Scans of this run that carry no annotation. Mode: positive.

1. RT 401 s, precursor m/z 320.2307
strong (>30%): 320.2271
medium (5-30%): 95.0494 119.0862 145.1023 147.1136 219.1701 234.1533 235.0740 235.1930 286.6865

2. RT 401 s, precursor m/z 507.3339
strong (>30%): 507.3272
medium (5-30%): 203.0937 211.1132 295.0536 317.1832 351.1801 406.1758 427.2476 462.4742 472.0206

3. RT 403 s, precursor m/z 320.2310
strong (>30%): 105.0665 164.9877 169.0465 193.1633 203.0966 216.9748 248.2409 278.2475 318.2123 320.2264

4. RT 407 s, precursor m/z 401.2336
strong (>30%): 191.1080 261.1550 262.9237 282.1922 304.1484 331.2220 343.2248 399.1892 399.2502 399.3024

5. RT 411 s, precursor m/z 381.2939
strong (>30%): 213.1020 381.2899
medium (5-30%): 136.1119 255.1496 270.3218 297.1918 298.1939 323.1942 339.2424 340.2547

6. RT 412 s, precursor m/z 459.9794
strong (>30%): 459.9760
medium (5-30%): 188.0805 198.9449 200.9444 224.0618 226.0559 260.0377 262.0333 383.2206 457.9758

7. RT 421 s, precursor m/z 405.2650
strong (>30%): 405.2600
medium (5-30%): 217.0686 218.1279 287.1615 303.1581 309.2127 327.1609 403.2685
weak (<5%): 170.1040 399.6841

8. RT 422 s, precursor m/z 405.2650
strong (>30%): 405.2598
medium (5-30%): 218.1267 226.9449 255.2077 303.1530 319.2246 387.2558 403.2778
weak (<5%): 304.1584 392.2106

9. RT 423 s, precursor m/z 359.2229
strong (>30%): 359.2187
medium (5-30%): 193.0831 233.1140 301.2136 357.2673
weak (<5%): 157.1051 306.0671 312.8876 341.2023 357.1874

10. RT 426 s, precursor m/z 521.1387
strong (>30%): 459.1136 461.1130 519.1326
medium (5-30%): 399.0928 401.0932 460.1172 462.1154 477.1212 479.1162 500.1396

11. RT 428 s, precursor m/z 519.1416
strong (>30%): 459.1128 461.1121
medium (5-30%): 161.1304 269.1863 399.0902 460.1181 462.1158 477.1205 500.1381 519.1352

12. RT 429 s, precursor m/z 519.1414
strong (>30%): 459.1137 461.1120 519.1351
medium (5-30%): 379.1862 401.0900 460.1155 462.1129 477.1265 479.1250 500.1422

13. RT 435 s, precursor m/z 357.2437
strong (>30%): 158.1072 173.1205 179.0574 207.0840 292.9207 317.2080 326.1930 327.1426 338.8552 355.2847

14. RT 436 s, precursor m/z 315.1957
strong (>30%): 315.1918
medium (5-30%): 135.0850 158.1022 163.1215 269.3000 275.1880 275.2112 310.9016 313.1834 313.2679

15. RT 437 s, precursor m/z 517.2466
strong (>30%): 397.1957 457.2178 517.2405
medium (5-30%): 181.0818 353.2119 369.2040 398.2031 458.2234 459.1105 459.2284

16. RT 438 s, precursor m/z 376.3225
strong (>30%): 376.3170
medium (5-30%): 161.1301 189.1237 229.1563 249.1980 285.1720 291.2709 325.2231 373.2393 374.2338

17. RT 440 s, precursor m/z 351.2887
strong (>30%): 291.1967
medium (5-30%): 212.1992 223.1314 224.1382 263.1949 273.1834 292.1967 309.2072 333.2388 351.2860

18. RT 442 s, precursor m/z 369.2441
strong (>30%): 369.2393
medium (5-30%): 139.0362 367.2218 367.2818
weak (<5%): 139.0062 157.1052 197.0998 286.1239 289.2499 334.2436

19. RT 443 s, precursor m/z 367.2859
strong (>30%): 139.0363 367.2813
medium (5-30%): 138.0949 140.0394 157.0205 203.1788 204.0479 228.0926 289.2451 309.2195

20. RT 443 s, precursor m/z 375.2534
strong (>30%): 373.2316 375.2506
medium (5-30%): 121.0622 131.0854 165.0925 189.1618 271.2043 274.1886 317.1124 359.2903

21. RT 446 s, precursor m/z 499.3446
strong (>30%): 439.2824 499.3393
medium (5-30%): 226.9541 440.2868
weak (<5%): 137.0631 238.1631 383.2481 459.3433 480.3059 481.3246

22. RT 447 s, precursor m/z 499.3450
strong (>30%): 499.3389
medium (5-30%): 439.2812 440.2838 481.3267
weak (<5%): 133.1075 157.1002 226.9508 250.1540 457.2753 460.3449

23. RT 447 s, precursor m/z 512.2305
strong (>30%): 512.2232
medium (5-30%): 140.0527 186.0939 267.1518 331.1698 453.2424 484.2270
weak (<5%): 158.0644 323.2448 485.2264

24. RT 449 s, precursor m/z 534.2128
strong (>30%): 348.1228 475.2242
medium (5-30%): 208.0394 222.0570 330.8896 349.1215 350.1296 407.1047 531.3826 532.3920

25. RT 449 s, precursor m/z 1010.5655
strong (>30%): 534.2043
medium (5-30%): 535.2097 536.2043 539.2162
weak (<5%): 169.0177 348.1158 392.3166 407.0984 439.3253 499.3349

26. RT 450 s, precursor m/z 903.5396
strong (>30%): 392.3128 393.3156 534.2056
medium (5-30%): 192.1367 194.1159 221.1725 375.3099 388.2320 389.2690 535.2100

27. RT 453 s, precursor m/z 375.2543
strong (>30%): 373.2353
medium (5-30%): 136.0886 189.1267 191.1796 197.1308 247.1290 279.1979 291.2000 341.2559 373.2946

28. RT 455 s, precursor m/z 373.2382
strong (>30%): 373.2340
medium (5-30%): 83.9658 206.1230 242.1885 304.9021 316.6698 331.1861 332.1950 356.2338 371.2572

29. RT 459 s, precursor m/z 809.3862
strong (>30%): 309.2173 369.2370 370.2433
medium (5-30%): 310.2223 371.2491 374.3055 375.3063 409.2257 463.1238 465.2965

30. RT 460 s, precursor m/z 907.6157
strong (>30%): 408.2267 465.2970 466.2993
medium (5-30%): 297.1093 351.1541 352.1635 353.1724 409.2326 463.1273 467.3044

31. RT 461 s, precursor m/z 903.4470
strong (>30%): 465.2964
medium (5-30%): 297.1087 351.1554 352.1613 353.1718 408.2264 409.2310 461.1278 463.1288 466.2995

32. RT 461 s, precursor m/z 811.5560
strong (>30%): 309.2168 369.2388 370.2395 374.2989 465.2951
medium (5-30%): 269.2280 371.2522 408.2262 410.2323 809.4722

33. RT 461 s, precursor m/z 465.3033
strong (>30%): 353.1717 408.2256 409.2335 465.2979
medium (5-30%): 295.0951 296.0998 297.1081 351.1573 352.1631 354.1733

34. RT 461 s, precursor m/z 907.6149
strong (>30%): 353.1704 408.2270 465.2968
medium (5-30%): 297.1097 298.1120 351.1579 352.1622 354.1735 409.2293 466.3008

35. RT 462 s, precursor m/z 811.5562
strong (>30%): 309.2179 369.2406 370.2401 371.2540 372.2575 465.2963
medium (5-30%): 310.2227 351.1550 353.1764 466.2995

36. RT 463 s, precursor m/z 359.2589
strong (>30%): 359.2556
medium (5-30%): 105.0727 123.1188 134.1107 196.0899 268.1352 303.2362 313.2014 328.2708 333.1061

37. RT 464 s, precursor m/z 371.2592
strong (>30%): 309.2186 371.2561
medium (5-30%): 105.0660 147.0606 186.1386 231.1723 235.1688 310.2168 315.0638 369.2390

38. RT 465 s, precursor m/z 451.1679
strong (>30%): 369.2406 451.1633
medium (5-30%): 239.1872 245.0558 311.1687 319.2534 330.1811 370.2458 431.3064 449.1597

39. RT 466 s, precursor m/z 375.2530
strong (>30%): 375.2519
medium (5-30%): 373.2378
weak (<5%): 157.0980 175.1483 212.1501 251.0448 284.1651 329.1766 333.2061 344.2115

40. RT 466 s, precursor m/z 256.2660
strong (>30%): 256.2631
medium (5-30%): 193.0943
weak (<5%): 116.1078 133.0779 148.9493 156.0147 198.0430 201.0654 212.0979 214.9218

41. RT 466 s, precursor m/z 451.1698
strong (>30%): 369.2391
medium (5-30%): 141.0862 142.9957 205.1670 240.1086 370.2440 375.2475 385.1718 406.1524 449.1666

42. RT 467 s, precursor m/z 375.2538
strong (>30%): 375.2509
weak (<5%): 71.0960 150.0006 206.1289 249.0289 277.2248 296.9649 303.1845 305.0031 373.2313

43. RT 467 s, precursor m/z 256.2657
strong (>30%): 256.2637
medium (5-30%): 130.1302 133.0503 139.0581 171.0894 187.0006 196.9159 198.1206 206.9097 214.9189

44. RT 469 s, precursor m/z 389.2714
strong (>30%): 111.9741 135.0551 138.0950 250.1796 262.1780 283.1192 353.2401 368.7114 374.3045 387.2531

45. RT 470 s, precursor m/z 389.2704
strong (>30%): 167.0367 177.1213 262.1771 275.1190 309.2827 331.1148 347.2195 367.2604 386.2778 387.2479

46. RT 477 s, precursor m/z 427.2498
strong (>30%): 345.2388
medium (5-30%): 99.0551 147.1185 255.1655 288.9198 301.1391 329.2487 346.2438 364.0635 425.1663

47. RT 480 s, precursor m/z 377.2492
strong (>30%): 375.2492 377.2452
medium (5-30%): 235.1997 374.3060
weak (<5%): 111.1205 146.1086 193.2001 212.9128 241.0065 282.2053

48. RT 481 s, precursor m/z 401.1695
strong (>30%): 321.2384
medium (5-30%): 100.1336 161.0643 322.2452 323.2430 362.2691 383.3414 399.2167 399.2660 401.1642

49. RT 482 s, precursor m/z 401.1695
strong (>30%): 321.2398
medium (5-30%): 171.1204 214.9215 249.1479 268.0832 275.1056 283.2663 322.2404 399.2099 399.3013

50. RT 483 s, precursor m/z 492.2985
strong (>30%): 492.2929
medium (5-30%): 100.1177 182.1200 209.1428 244.1553 331.7271 371.2187 427.1674 434.1175 489.7885

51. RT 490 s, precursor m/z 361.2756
strong (>30%): 361.2707
medium (5-30%): 158.9636 184.0213 189.1322 243.1714 259.2064 281.1702 286.2860 293.2073 341.2412

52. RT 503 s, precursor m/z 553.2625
strong (>30%): 179.1056 225.1568 267.1198 282.9752 287.1319 297.0813 383.6849 431.2528 438.3120 551.3382

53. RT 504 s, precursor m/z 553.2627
strong (>30%): 553.2557
medium (5-30%): 122.0343 215.1433 264.0544 277.1198 539.5040
weak (<5%): 335.0449 390.2150 406.8823 487.2238

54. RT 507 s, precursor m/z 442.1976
strong (>30%): 442.1927
medium (5-30%): 155.0020 166.0889 193.1965 222.1120 360.2737 362.2679 363.3424 380.2774 381.1783

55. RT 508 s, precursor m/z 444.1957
strong (>30%): 362.2641 442.1927 444.1898
medium (5-30%): 142.0830 159.1148 170.1246 230.1293 335.2407 344.9680 363.2726

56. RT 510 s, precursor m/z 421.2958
strong (>30%): 421.2904
medium (5-30%): 195.1739 197.0524 261.2127 278.2274 290.2021 295.1973 322.0081 419.2782 419.3251

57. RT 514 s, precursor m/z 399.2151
strong (>30%): 399.2114
weak (<5%): 137.0795 137.1028 163.8776 179.9696 286.3129 301.1430 322.2262 329.2379 332.9500

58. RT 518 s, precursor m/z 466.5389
strong (>30%): 466.5358
medium (5-30%): 153.0926 204.1078 215.1903 317.1873 368.6963 369.2047 383.2563 463.2802 464.2892

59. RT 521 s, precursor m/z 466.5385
strong (>30%): 466.5331
medium (5-30%): 151.0893 245.1270 289.1075 315.0879 435.0336 463.2882 464.2867
weak (<5%): 258.8822 385.2635

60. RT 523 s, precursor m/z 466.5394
strong (>30%): 466.5355
medium (5-30%): 111.0430 167.0058 183.0478 315.1627 369.2503 371.2494 394.8682 398.9046 409.2465

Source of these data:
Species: Cyanobacteria
Acquired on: maXis
Preparation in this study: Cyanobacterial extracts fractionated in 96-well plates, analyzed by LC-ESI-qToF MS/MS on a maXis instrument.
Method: LC-ESI-qToF MS/MS, maXis
Project: Cyanobacteria
